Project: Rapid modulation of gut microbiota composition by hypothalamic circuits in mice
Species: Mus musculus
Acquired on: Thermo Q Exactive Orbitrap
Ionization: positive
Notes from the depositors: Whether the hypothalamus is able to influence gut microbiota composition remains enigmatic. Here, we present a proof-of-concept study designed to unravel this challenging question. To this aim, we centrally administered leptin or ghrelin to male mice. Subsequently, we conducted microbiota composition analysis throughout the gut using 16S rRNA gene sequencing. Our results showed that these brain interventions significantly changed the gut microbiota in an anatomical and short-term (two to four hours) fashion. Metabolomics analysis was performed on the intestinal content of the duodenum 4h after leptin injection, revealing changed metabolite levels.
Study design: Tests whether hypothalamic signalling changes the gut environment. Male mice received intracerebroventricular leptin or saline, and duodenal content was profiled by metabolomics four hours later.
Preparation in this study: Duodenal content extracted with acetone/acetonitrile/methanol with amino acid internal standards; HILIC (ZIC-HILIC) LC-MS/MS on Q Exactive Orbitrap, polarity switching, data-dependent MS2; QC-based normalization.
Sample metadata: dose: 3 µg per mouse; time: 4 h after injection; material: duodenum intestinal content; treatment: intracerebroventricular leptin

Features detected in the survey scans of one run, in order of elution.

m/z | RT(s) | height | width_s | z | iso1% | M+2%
371.169 | 811 | 4.1e5 | 16 | - | - | -
83.040 | 811 | 2.6e5 | 23 | - | - | -
131.081 | 811 | 2.5e5 | 19 | - | - | -
591.350 | 811 | 1.8e5 | 13 | - | - | -
258.064 | 811 | 1.6e5 | 13 | - | - | -
83.081 | 811 | 1.6e5 | 22 | - | - | -
515.354 | 815 | 1.5e5 | 19 | - | - | -
138.102 | 815 | 1.2e5 | 29 | - | - | -
187.144 | 815 | 1.0e5 | 19 | - | - | -
81.025 | 815 | 6.4e4 | 225 | - | - | -
132.077 | 818 | 1.5e6 | 13 | 1 | 4 | -
163.071 | 818 | 4.7e5 | 26 | - | - | -
368.229 | 818 | 3.7e5 | 13 | - | - | -
177.087 | 818 | 3.5e4 | 13 | - | - | -
128.143 | 818 | 3.3e4 | 22 | - | - | -
275.135 | 821 | 1.1e6 | 10 | - | - | -
269.160 | 821 | 1.0e6 | 13 | - | - | -
387.271 | 821 | 4.6e5 | 13 | - | - | -
625.115 | 821 | 2.6e5 | 13 | - | - | -
60.081 | 821 | 2.4e5 | 67 | - | - | -
608.088 | 821 | 2.3e5 | 16 | - | - | -
138.058 | 821 | 1.8e5 | 19 | - | - | -
630.070 | 821 | 1.1e5 | 13 | - | - | -
532.319 | 821 | 7.3e4 | 23 | - | - | -
451.266 | 821 | 6.2e4 | 22 | - | - | -
204.134 | 821 | 5.1e4 | 106 | - | - | -
204.123 | 821 | 4.8e4 | 48 | - | - | -
182.092 | 821 | 3.1e4 | 19 | - | - | -
787.602 | 821 | 2.8e4 | 29 | - | - | -
94.062 | 824 | 1.5e6 | 13 | - | - | -
141.113 | 824 | 7.7e5 | 13 | - | - | -
138.116 | 824 | 3.6e5 | 13 | - | - | -
87.044 | 824 | 2.7e5 | 13 | - | - | -
456.318 | 824 | 2.6e5 | 22 | - | - | -
91.052 | 824 | 2.5e5 | 16 | - | - | -
133.099 | 824 | 2.1e5 | 16 | - | - | -
92.110 | 824 | 1.7e5 | 13 | - | - | -
77.091 | 824 | 1.6e5 | 13 | - | - | -
204.087 | 824 | 1.4e5 | 70 | - | - | -
123.098 | 824 | 1.1e5 | 22 | - | - | -
